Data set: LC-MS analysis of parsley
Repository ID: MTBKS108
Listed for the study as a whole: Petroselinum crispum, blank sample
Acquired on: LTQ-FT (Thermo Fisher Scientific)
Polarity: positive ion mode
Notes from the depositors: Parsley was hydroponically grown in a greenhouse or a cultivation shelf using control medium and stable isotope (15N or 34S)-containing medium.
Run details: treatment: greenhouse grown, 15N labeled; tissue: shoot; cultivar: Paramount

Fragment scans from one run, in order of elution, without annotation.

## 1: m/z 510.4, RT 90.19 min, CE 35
187.2	6
224.9	5
264.2	5
270.1	11
283.1	9
285.7	6
291.2	22
307.3	12
346.1	16
352.1	12
365.2	9
376.2	7
379.4	6
388.4	25
394.5	7
405.2	5
412.2	5
417.4	9
419.2	33
420.3	53
421.1	60
436.5	8
440.3	6
441.8	8
447.4	9
450.2	5
453.4	6
464.2	25
465.1	23
480.4	10
492.6	100
493.5	19
496.3	10
501.0	16
503.2	10
506.4	5

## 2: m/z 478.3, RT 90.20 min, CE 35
250.3	8
271.0	9
313.2	7
328.2	30
344.0	7
345.2	6
388.7	8
415.1	11
418.4	6
419.8	8
420.5	13
428.9	4
443.1	4
460.1	17
460.9	100

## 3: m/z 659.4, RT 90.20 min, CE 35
517.4	100
641.4	75

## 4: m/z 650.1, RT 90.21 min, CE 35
235.9	15
262.3	17
293.1	15
294.3	16
308.1	13
309.2	19
336.3	16
353.6	14
356.5	22
363.3	17
371.2	36
407.2	23
421.1	38
422.5	43
429.5	27
431.3	14
433.3	17
463.3	18
477.2	32
505.3	18
519.5	43
523.5	19
533.3	19
545.2	23
559.4	19
560.9	29
561.6	15
565.4	17
575.1	18
587.5	19
589.3	46
591.5	20
592.5	16
614.6	35
631.3	100
632.4	33

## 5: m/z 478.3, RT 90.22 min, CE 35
158.0	5
189.2	7
223.1	7
226.9	6
240.4	6
251.2	4
282.5	9
286.3	6
293.2	6
323.3	12
328.1	44
330.3	7
338.4	6
347.9	8
362.2	7
374.4	4
376.7	7
377.7	8
391.4	5
404.1	4
410.4	7
416.4	4
419.5	8
420.2	19
432.8	8
434.4	9
435.1	5
437.3	5
442.4	8
460.4	54
461.1	100
461.9	10

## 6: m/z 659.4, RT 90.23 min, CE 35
517.4	100
641.4	75

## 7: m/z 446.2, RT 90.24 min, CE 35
224.2	6
239.2	4
253.1	4
255.0	7
264.3	8
266.0	9
270.3	8
284.2	5
290.8	6
305.5	4
310.4	11
311.1	6
330.4	17
337.1	15
349.1	9
351.2	7
356.4	21
364.3	5
368.6	11
376.9	9
379.2	10
384.3	12
385.5	5
388.2	6
397.1	4
402.5	7
414.2	4
415.3	5
416.2	13
428.4	100
429.5	40
430.2	14
445.9	14

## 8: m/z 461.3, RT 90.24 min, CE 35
143.2	13
165.1	27
179.1	19
193.2	29
195.0	16
207.1	28
211.0	13
225.0	12
239.2	16
253.2	19
255.2	27
261.2	13
265.5	18
269.1	28
271.1	19
273.1	15
279.3	77
285.2	19
292.9	25
297.2	32
299.2	26
328.3	13
329.3	37
351.3	57
369.4	42
371.6	21
386.6	17
397.4	38
403.4	27
404.9	16
419.3	64
425.7	22
443.3	100
444.4	15
452.6	29
460.9	42

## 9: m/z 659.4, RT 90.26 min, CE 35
517.4	100
641.5	64

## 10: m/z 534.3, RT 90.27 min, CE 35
165.0	4
221.1	5
236.9	6
239.2	5
253.2	11
281.0	34
296.4	7
309.0	10
325.0	17
368.9	11
409.1	5
427.1	25
456.0	7
456.8	7
474.9	6
497.8	5
498.8	100
516.5	17
517.4	5

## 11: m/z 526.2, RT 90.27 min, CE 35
180.9	54
185.2	41
227.3	15
264.8	29
283.3	18
289.3	16
293.3	12
301.3	31
305.4	15
312.2	14
324.3	19
338.3	16
351.6	15
354.3	71
362.4	23
365.2	72
383.1	13
390.7	47
406.6	19
415.3	14
423.4	20
445.4	40
449.1	14
449.8	13
452.5	26
463.5	43
466.3	29
477.3	50
480.3	25
481.2	71
482.2	35
484.5	15
507.1	54
508.0	100
508.8	74
509.6	43

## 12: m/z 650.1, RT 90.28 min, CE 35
271.1	9
272.1	15
275.2	10
336.4	10
345.5	9
351.3	11
352.4	12
353.2	10
377.1	14
383.2	20
405.5	12
422.2	22
428.3	15
435.7	9
443.3	10
459.4	16
471.9	18
477.3	12
487.7	22
489.5	17
505.4	10
519.4	20
521.6	14
530.4	11
533.5	14
539.6	11
551.4	11
573.5	15
575.4	79
589.4	15
590.4	26
591.4	21
605.6	20
613.4	40
631.5	100
632.6	25

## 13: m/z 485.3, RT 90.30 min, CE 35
181.3	11
183.1	11
197.1	9
237.2	9
252.8	9
255.1	15
287.3	9
297.1	21
299.3	9
301.1	19
307.7	11
315.4	8
320.1	20
321.0	17
328.8	18
353.5	21
355.1	11
357.2	17
359.3	25
383.8	12
385.1	21
387.3	26
394.1	12
397.1	30
411.3	28
425.4	32
427.5	8
428.8	9
439.3	9
443.4	12
450.1	9
454.1	8
458.0	12
467.3	100
468.3	83
471.1	10

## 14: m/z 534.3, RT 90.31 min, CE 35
215.0	4
234.9	4
237.2	7
253.2	5
254.3	5
281.1	22
282.4	9
284.6	5
317.2	5
337.4	8
368.7	5
384.6	5
426.9	8
446.2	5
498.1	23
498.9	100
515.8	11
516.5	25
517.4	6

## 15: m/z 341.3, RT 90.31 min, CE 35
323.2	100

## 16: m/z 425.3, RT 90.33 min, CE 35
121.1	4
181.1	8
193.0	9
221.4	4
225.0	10
235.3	7
251.3	17
253.2	15
267.0	20
295.0	8
299.2	6
304.8	6
309.2	14
311.1	6
319.3	8
321.3	4
323.1	14
327.3	11
334.3	4
337.4	4
339.2	4
341.5	8
363.0	16
365.3	45
367.1	27
379.4	14
380.5	19
384.1	5
389.2	11
390.6	10
395.3	4
405.2	4
406.6	44
407.4	100
410.3	6
425.4	4

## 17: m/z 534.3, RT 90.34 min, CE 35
161.1	5
234.7	5
237.2	9
253.0	9
281.0	33
284.4	8
296.7	7
325.2	5
336.8	12
368.9	19
427.1	24
474.6	12
475.4	4
498.1	20
498.9	100
516.4	8
517.1	11

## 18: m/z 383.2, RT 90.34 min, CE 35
135.1	100
159.0	13
214.2	6
216.1	8
217.1	13
253.1	8
257.3	4
295.2	10
323.2	86
324.3	7
325.2	10
335.3	4
337.2	5
341.7	6
347.2	5
351.1	7
364.3	15
365.2	44
374.3	5

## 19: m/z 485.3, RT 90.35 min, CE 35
203.0	7
217.1	6
221.3	7
227.0	9
235.2	8
253.2	16
279.1	6
281.4	16
284.4	6
299.3	8
303.3	10
316.3	7
320.4	15
321.4	25
325.3	13
342.1	7
350.4	6
351.4	9
357.2	10
367.2	10
379.2	10
386.2	7
395.2	9
397.3	35
403.4	7
409.4	18
411.2	30
418.5	18
439.2	6
444.1	14
449.4	8
451.4	11
453.3	9
454.0	6
467.3	100
468.3	40

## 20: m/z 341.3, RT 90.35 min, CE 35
305.2	5
323.2	100

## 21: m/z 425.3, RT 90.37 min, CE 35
179.6	5
191.2	5
203.9	7
206.7	5
208.9	9
211.1	8
217.3	5
229.0	7
233.1	6
237.2	6
241.2	9
243.3	5
263.4	6
280.4	5
300.4	6
309.3	13
311.2	13
313.4	5
323.4	21
325.3	12
327.4	15
337.5	16
349.4	12
351.3	12
361.4	5
363.2	11
364.4	5
365.4	13
367.2	18
375.5	15
379.4	21
387.1	5
389.4	7
391.3	8
407.3	100
409.9	12

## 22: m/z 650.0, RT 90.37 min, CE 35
195.2	14
197.1	9
271.1	36
272.2	19
323.4	12
333.4	11
347.4	10
355.2	9
357.3	19
369.0	10
421.4	9
431.3	10
457.3	12
474.9	9
478.9	9
480.4	10
485.5	11
520.6	23
536.4	9
537.4	14
557.6	19
562.0	13
562.7	20
576.0	18
589.4	18
593.3	34
594.6	11
599.1	18
613.1	23
614.6	10
615.6	15
616.6	13
617.4	9
618.6	10
631.4	100
632.3	31

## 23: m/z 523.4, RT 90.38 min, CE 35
185.0	34
504.8	11
505.4	100

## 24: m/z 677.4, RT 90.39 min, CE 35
211.3	17
223.2	30
277.0	15
287.2	16
300.8	40
309.0	22
325.0	17
343.1	31
370.0	17
379.3	18
391.5	17
398.4	22
405.4	36
417.2	21
419.4	34
433.3	34
469.2	23
477.3	18
499.2	22
500.4	40
503.7	41
525.2	16
531.3	15
542.9	30
547.1	23
557.6	31
559.3	15
603.4	50
605.6	27
618.4	26
619.7	40
624.1	17
645.2	100
659.0	76
659.8	85
660.6	23

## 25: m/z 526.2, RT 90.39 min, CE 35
175.8	8
222.2	6
226.9	17
237.2	8
250.7	7
252.2	8
262.2	12
278.3	12
298.4	10
301.2	13
308.3	8
312.1	8
314.2	9
317.4	8
321.4	9
336.2	8
340.1	8
341.0	7
357.4	20
358.3	15
366.3	11
371.3	8
394.2	7
396.3	13
426.4	8
431.4	8
450.7	11
465.0	9
466.5	8
467.6	14
468.3	13
470.3	33
480.4	8
490.4	10
507.8	53
509.1	100

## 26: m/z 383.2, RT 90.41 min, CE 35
135.1	100
177.0	5
211.4	4
217.1	7
218.9	4
243.1	6
295.1	5
309.2	9
323.2	63
325.3	4
351.1	22
355.1	7
364.2	6
365.3	27

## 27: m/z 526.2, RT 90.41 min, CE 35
172.9	23
198.9	18
223.1	15
237.4	15
249.4	13
251.4	19
261.2	16
263.3	13
266.8	41
271.0	14
273.2	21
287.6	19
296.5	19
298.1	12
314.1	21
328.3	29
336.2	21
342.2	18
350.2	24
367.1	16
398.3	16
405.2	13
410.2	20
420.8	37
430.1	14
450.7	15
452.3	22
459.6	20
466.0	28
472.4	24
480.5	56
481.3	17
497.3	18
507.4	80
508.3	100
509.3	41

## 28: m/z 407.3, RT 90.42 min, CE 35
145.2	12
155.1	15
157.0	25
169.2	19
185.1	11
197.1	13
199.2	14
209.1	33
211.2	13
221.1	28
233.3	10
235.3	11
239.2	54
245.2	28
247.1	17
249.3	12
263.3	14
274.4	18
275.2	22
279.2	13
285.3	13
297.5	25
298.4	12
299.4	12
301.3	15
305.3	11
307.3	12
311.3	21
319.3	30
324.4	12
331.3	43
349.3	58
362.1	11
371.3	22
379.3	13
389.3	100

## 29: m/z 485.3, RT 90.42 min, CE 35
181.1	6
184.1	6
185.2	12
191.1	13
195.2	12
225.3	9
239.1	10
241.3	7
251.2	16
253.3	6
267.2	9
274.4	9
281.2	19
297.2	23
301.6	14
313.3	12
321.1	10
330.4	8
351.2	15
360.1	7
369.3	13
371.5	8
383.5	7
393.3	10
397.1	13
409.3	13
421.2	15
423.1	21
425.1	26
436.2	7
439.5	17
441.7	8
443.4	21
455.1	9
467.2	100
468.6	30

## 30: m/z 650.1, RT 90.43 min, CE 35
195.1	21
258.1	27
266.5	33
271.0	23
297.3	16
311.5	18
319.5	17
350.9	23
392.4	16
417.1	17
421.4	18
433.5	27
447.2	20
459.3	64
461.3	17
475.0	19
477.5	46
480.8	19
491.6	23
501.5	28
515.2	26
517.1	17
519.5	19
531.5	15
535.5	33
557.5	21
578.1	37
589.3	28
591.4	46
593.4	35
594.3	20
605.3	23
613.5	18
619.7	28
631.4	100
632.3	29

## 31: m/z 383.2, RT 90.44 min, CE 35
135.1	100
177.1	5
217.1	6
218.8	5
243.2	5
307.2	5
323.2	54
341.7	8
351.1	23
354.5	5
364.4	6
365.3	36

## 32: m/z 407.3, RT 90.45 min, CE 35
157.1	20
183.2	16
197.1	12
209.2	14
211.1	28
233.1	13
234.9	13
237.1	18
239.2	51
245.4	11
247.2	17
249.3	8
263.2	8
265.3	9
275.0	25
277.2	8
279.3	10
285.2	11
298.3	42
299.4	8
301.3	20
303.3	19
305.3	8
307.3	20
311.1	11
313.3	8
324.4	9
331.3	13
349.3	33
361.2	9
365.4	13
371.3	14
377.4	8
379.4	18
389.1	100
389.9	8

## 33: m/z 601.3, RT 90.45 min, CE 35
199.1	22
210.8	10
221.3	7
233.0	7
245.2	12
252.9	9
255.2	17
257.3	13
267.4	10
273.5	7
303.1	10
307.2	8
309.1	15
337.4	10
339.1	13
341.3	7
353.1	7
355.4	15
371.5	10
377.4	15
384.4	8
397.3	13
411.2	9
417.4	8
455.1	7
471.2	16
485.3	7
518.3	7
543.3	24
551.3	15
555.6	8
565.1	11
565.9	7
571.4	14
583.2	100
584.2	10

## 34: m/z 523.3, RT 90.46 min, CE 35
185.1	28
337.3	12
463.4	6
505.4	100

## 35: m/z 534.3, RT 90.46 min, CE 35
177.2	5
234.8	5
268.4	4
281.0	27
282.4	6
284.1	5
296.4	6
324.9	7
331.9	5
369.0	9
382.6	5
387.6	4
388.9	4
409.1	8
426.8	47
456.4	6
460.3	4
466.1	10
474.7	6
497.7	17
498.9	100
516.1	30
517.1	19

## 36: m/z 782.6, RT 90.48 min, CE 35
254.4	17
255.1	24
280.3	16
297.1	16
313.2	42
319.3	29
321.5	22
332.3	15
379.4	35
436.2	23
439.4	14
460.5	13
501.5	32
502.4	47
520.6	15
521.5	35
522.3	27
526.1	13
554.6	31
562.5	20
580.4	62
583.4	25
599.4	11
606.6	18
616.4	16
622.5	25
678.5	15
694.2	40
698.5	12
718.4	22
740.0	19
746.4	71
747.2	21
748.0	36
764.2	100
764.9	19

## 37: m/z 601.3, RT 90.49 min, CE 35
220.9	8
251.0	18
253.4	12
273.1	8
277.2	8
285.3	13
309.5	8
312.7	7
321.3	8
333.4	9
353.1	11
361.5	8
365.3	14
371.2	9
391.2	8
405.3	9
411.4	11
417.0	12
421.6	9
429.4	8
435.4	8
469.4	10
470.3	12
495.2	7
502.5	10
509.5	17
513.3	17
525.4	16
526.2	9
527.7	20
543.2	30
556.2	23
565.3	48
569.4	15
582.6	27
583.3	100

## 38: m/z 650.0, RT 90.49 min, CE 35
295.4	19
298.2	10
305.3	17
312.7	10
332.7	10
334.4	10
352.8	10
363.2	17
369.0	14
399.1	14
418.3	14
435.4	10
447.3	11
466.4	12
477.2	10
478.7	15
491.4	21
509.3	16
517.0	17
519.3	13
520.7	13
550.4	12
561.4	27
562.4	11
573.6	12
576.6	13
578.4	9
589.4	45
590.4	17
591.5	16
593.3	13
600.9	10
613.3	19
631.2	100
631.9	18
632.6	20

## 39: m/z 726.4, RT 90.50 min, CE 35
253.5	8
273.2	12
297.3	6
307.2	21
337.2	5
393.4	6
426.4	11
436.4	5
440.5	5
445.5	8
454.3	5
475.4	7
479.5	7
493.2	12
499.4	8
501.4	8
511.4	39
529.3	100
547.4	9
561.3	12
595.8	11
597.2	5
612.5	9
629.3	5
638.6	5
659.1	5
672.6	7
673.5	27
680.5	5
682.4	7
690.4	10
691.5	14
695.3	13
696.5	7
708.1	5
708.9	21

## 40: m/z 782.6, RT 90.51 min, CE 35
269.2	12
284.2	12
322.4	37
351.5	14
386.2	22
419.9	23
425.3	12
443.8	100
467.5	14
472.5	14
490.1	33
495.6	14
502.4	78
520.6	28
521.6	14
533.4	12
536.4	14
541.6	19
543.3	25
568.0	30
577.6	37
607.7	59
609.2	14
612.2	16
624.8	49
636.5	19
648.3	13
652.5	20
692.0	13
700.5	15
736.1	18
746.7	13
750.0	28
752.8	24
764.4	89
765.7	15
